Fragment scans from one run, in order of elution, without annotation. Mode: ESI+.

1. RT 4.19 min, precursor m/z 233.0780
233.082 100
99.988 28
117.999 21
88.023 20
206.980 12
188.970 9
118.088 7
76.972 6
95.086 6
145.102 4

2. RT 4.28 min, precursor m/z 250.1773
95.087 100
115.961 87
81.071 80
119.087 78
106.099 69
109.066 68
157.103 66
105.071 66
135.082 65
147.117 63
121.066 51

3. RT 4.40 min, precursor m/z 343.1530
163.078 100
105.034 67
164.081 11
240.235 8
106.038 4
95.087 3
89.061 2
164.068 2
123.083 2
95.051 2

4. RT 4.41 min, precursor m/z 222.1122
149.023 100
222.116 71
200.972 67
155.975 57
159.971 55
113.965 43
141.959 40
119.049 40
177.956 36
178.125 24
93.071 23
165.055 23
131.976 23
177.057 20

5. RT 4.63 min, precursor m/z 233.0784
233.078 100
99.987 30
117.999 22
88.023 16
206.980 7
188.970 5
229.997 4
170.184 4
81.071 4

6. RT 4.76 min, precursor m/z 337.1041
337.104 100
296.155 1
149.072 1
133.089 1
178.077 1
78.901 1
140.070 1
243.797 1
105.100 1

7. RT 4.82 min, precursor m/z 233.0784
233.078 100
88.023 16
99.988 13
117.999 9
193.932 8
179.109 6
118.087 6
163.009 5
105.071 5
174.129 5

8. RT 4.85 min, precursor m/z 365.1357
167.513 100
257.194 96
132.685 94
98.429 88

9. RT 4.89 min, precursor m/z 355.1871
90.978 100
308.900 95
220.935 91
299.132 82
164.085 57
163.077 39
281.121 25
300.136 25
213.144 20
288.926 17
285.117 17
191.108 16
309.903 15
95.087 13

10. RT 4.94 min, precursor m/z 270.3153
95.087 100
81.071 77
230.144 53
85.102 41
109.103 40
148.088 37
99.046 33
211.115 30
83.087 27
253.164 26
135.119 25
189.117 24
140.117 22
179.146 22

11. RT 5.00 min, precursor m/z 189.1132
189.116 100
148.089 83
107.062 62
167.977 34
149.025 28
105.965 14
139.984 11
133.103 7
116.968 7
119.087 6
145.102 5
107.087 5
147.082 4
171.118 4

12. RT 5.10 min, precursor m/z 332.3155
149.060 100
122.081 31
287.201 9
150.063 9
105.035 8
118.088 6
85.103 6
269.194 3
133.103 3
81.071 2
95.087 2
315.201 2
245.193 2

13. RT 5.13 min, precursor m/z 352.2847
289.216 100
230.143 53
290.224 22
127.077 14
311.199 10
124.088 8
80.949 7
121.102 6
306.913 5
271.210 5
201.166 4
149.135 4
81.071 4
76.988 4

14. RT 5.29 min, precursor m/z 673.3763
89.060 100
181.047 43
85.103 36
133.086 34
184.073 34
673.379 31
465.253 22
293.140 21
281.141 19
117.093 18
253.072 18
195.102 17
353.162 15
265.144 14

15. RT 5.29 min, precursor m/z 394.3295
394.329 100
89.060 16
133.088 6
379.310 2
239.152 2
349.239 2
81.071 2
184.075 1
151.031 1
85.102 1
107.088 1
180.003 1
121.103 1
93.072 1

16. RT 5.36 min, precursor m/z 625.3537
181.047 100
625.354 98
265.141 95
377.230 65
421.220 55
195.099 52
365.157 48
293.135 45
309.130 41
405.224 32
184.074 31
253.068 31
505.321 29
240.060 29

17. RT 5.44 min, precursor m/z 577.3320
577.334 100
301.141 78
405.224 48
109.101 13
406.226 12
195.099 7
383.249 5
173.120 4
301.109 3

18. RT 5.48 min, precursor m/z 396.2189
337.182 100
355.193 79
335.167 36
338.185 29
356.196 24
353.178 8
336.176 8
333.151 8
121.066 8
309.151 6
339.187 5
89.060 5
271.155 5
165.091 4

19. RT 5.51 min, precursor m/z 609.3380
609.337 100
184.073 21
89.061 3
133.087 2
85.102 2
109.102 2
250.994 2
365.382 1
77.993 1
165.875 1
93.071 1
81.071 1

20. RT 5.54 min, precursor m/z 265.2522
95.086 100
81.070 83
247.242 74
83.086 74
97.102 73
109.101 65
135.117 61
121.101 55
98.986 41
149.132 37
111.117 33
123.117 33
107.086 30
93.070 28

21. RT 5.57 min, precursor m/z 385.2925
385.292 100
345.243 3
95.087 3
109.102 2
92.054 2
233.093 1
81.071 1
184.075 1
97.102 1
83.087 1
123.118 1
135.118 1
344.230 1
324.329 1

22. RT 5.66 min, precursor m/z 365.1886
319.156 100
301.146 95
281.120 25
299.130 25
302.149 21
320.159 21
303.147 17
321.158 15
337.168 12
279.109 11
189.005 10
342.173 9
324.162 8
173.011 8

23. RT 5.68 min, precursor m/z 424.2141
337.182 100
355.193 93
335.166 30
356.196 25
338.185 24
353.177 7
336.167 6
333.150 6
378.209 5
339.184 4
243.068 3
95.086 3
357.198 3
89.060 3

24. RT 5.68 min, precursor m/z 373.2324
327.227 100
90.977 65
328.230 24
327.191 5
327.171 4
329.248 4
95.087 3
109.102 2
81.071 2

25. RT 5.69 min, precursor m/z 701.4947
327.227 100
373.232 99
90.977 52
374.236 24
328.229 23
89.061 11
117.093 11
133.087 5
87.045 5
81.071 4
328.195 4
175.135 3
99.081 3
97.102 3

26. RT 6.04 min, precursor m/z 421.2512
357.208 100
375.218 50
358.211 26
337.182 26
355.193 24
335.166 23
359.209 18
339.204 17
377.221 15
376.221 15
189.008 12
174.992 9
353.177 9
177.008 8

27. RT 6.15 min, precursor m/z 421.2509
357.208 100
375.218 47
358.211 25
337.181 21
355.193 20
335.173 16
339.198 15
359.210 14
376.221 12
174.990 11
189.006 11
377.227 10
173.013 7
353.185 7

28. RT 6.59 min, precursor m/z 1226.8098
259.169 100
260.172 15
203.106 13
219.175 8
259.143 5
217.162 4
259.131 3
163.114 3

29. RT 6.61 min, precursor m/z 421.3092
421.309 100
365.247 17
366.250 5
309.184 5
357.215 2
359.214 1
358.216 1
195.125 1
310.192 1
85.077 1
89.061 1
97.102 1
375.225 1
112.088 1

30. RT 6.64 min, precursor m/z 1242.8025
219.174 100
179.106 28
163.112 27
207.104 14
197.156 12
473.225 11
343.180 9
83.050 8
415.178 8
235.099 6
107.050 6
259.172 5
220.179 5
205.125 5

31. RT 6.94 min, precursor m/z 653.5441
264.123 100
282.133 69
192.138 34
190.123 19
236.128 16
265.130 15
283.142 13
163.113 8
218.120 5
165.129 5
85.077 4
107.051 4
193.143 3
443.416 3

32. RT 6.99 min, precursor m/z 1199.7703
219.174 100
1199.773 53
220.178 25
565.243 8
221.183 6
203.146 6
566.245 5
163.114 5
921.585 5
164.116 4
621.300 3
107.050 3
564.239 3
734.444 2

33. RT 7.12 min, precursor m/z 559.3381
279.027 100
222.964 78
280.030 15
335.089 15
204.954 9
281.028 7
223.967 7
278.999 5
128.925 5
149.096 5
224.964 5
261.017 5
222.944 5
127.023 4

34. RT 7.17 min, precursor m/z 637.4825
619.471 100
233.190 61
620.476 50
563.408 28
295.169 22
177.130 18
349.223 16
433.280 16
191.109 14
234.197 14
395.227 13
377.218 13
564.424 13
451.293 13

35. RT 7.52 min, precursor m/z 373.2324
327.226 100
90.978 69
373.237 26
328.236 18
327.193 7
80.949 4
197.082 4
105.072 3

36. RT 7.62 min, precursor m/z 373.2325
327.227 100
90.977 75
328.229 20
327.193 7
311.196 4
112.088 4
87.093 3
109.102 3
327.155 3
85.902 3

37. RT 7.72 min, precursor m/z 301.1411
301.146 100
80.949 15
90.978 10
137.061 8
110.072 7
261.113 7
107.968 7
189.115 7
112.088 6
151.099 6
266.937 6
122.073 6
211.129 5
216.127 5

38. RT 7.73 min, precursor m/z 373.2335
327.227 100
90.977 90
373.236 32
328.230 22
80.949 18
327.193 6
315.197 5
82.946 4
329.241 3
94.909 3
87.093 3
114.137 2

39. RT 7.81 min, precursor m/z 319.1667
319.166 100
274.854 32
184.889 16
234.860 8
256.844 7
272.860 7
273.863 4
90.978 3
244.864 3
216.853 3
252.878 2
149.072 2
254.846 2
297.873 2

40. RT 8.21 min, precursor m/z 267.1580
244.886 100
267.161 48
216.891 47
234.905 27
245.890 13
243.893 10
209.119 6
215.898 4
173.097 4
109.066 4
99.045 4
249.151 4
123.082 4
220.887 4

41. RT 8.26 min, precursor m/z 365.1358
90.978 100
343.886 17
220.937 16
243.066 11
286.845 10

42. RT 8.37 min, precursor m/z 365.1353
90.977 100
90.973 17
257.249 15

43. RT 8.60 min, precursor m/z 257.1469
140.068 100
253.885 10
257.150 10
197.894 9
234.955 9
217.961 6
141.073 4
215.903 4
180.890 3
253.860 3
200.920 3
241.884 3
228.916 2
218.932 2

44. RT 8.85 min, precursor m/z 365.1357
90.977 100
88.041 12
95.086 11

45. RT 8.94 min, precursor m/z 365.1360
90.978 100
220.937 22
290.892 15
245.171 15
191.906 15

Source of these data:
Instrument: Orbitrap (Q-Exactive)
Study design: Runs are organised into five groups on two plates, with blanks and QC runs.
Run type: blank
